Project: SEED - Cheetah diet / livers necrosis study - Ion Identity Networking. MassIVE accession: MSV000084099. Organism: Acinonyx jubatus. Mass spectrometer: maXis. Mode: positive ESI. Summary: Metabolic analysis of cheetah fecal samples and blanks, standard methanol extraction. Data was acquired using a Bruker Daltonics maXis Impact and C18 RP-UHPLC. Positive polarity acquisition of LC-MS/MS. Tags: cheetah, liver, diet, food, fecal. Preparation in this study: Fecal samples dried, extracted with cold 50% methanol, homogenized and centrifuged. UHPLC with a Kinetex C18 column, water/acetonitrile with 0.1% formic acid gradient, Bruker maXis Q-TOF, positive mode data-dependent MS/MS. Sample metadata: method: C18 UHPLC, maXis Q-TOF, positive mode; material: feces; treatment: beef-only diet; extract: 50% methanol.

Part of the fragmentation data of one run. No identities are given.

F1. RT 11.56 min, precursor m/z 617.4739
[393.9810]=4,[455.9873]=6,[477.9911]=4,[540.0073]=20,[558.0173]=6,[559.5179]=100,[560.5214]=37,[561.5107]=4,[615.5796]=9

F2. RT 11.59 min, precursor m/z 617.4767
[331.9553]=4,[393.9759]=6,[477.9890]=7,[540.0078]=13,[558.0164]=5,[559.5173]=100,[560.5199]=39,[561.5266]=7,[615.5842]=9

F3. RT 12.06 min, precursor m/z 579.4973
[80.9492]=6,[216.9235]=13,[576.4231]=7,[577.4129]=6,[579.4930]=100

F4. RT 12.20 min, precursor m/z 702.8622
[90.9766]=11,[158.9638]=22,[226.9514]=100,[227.9547]=7,[294.9379]=10,[362.9286]=10,[430.9082]=4
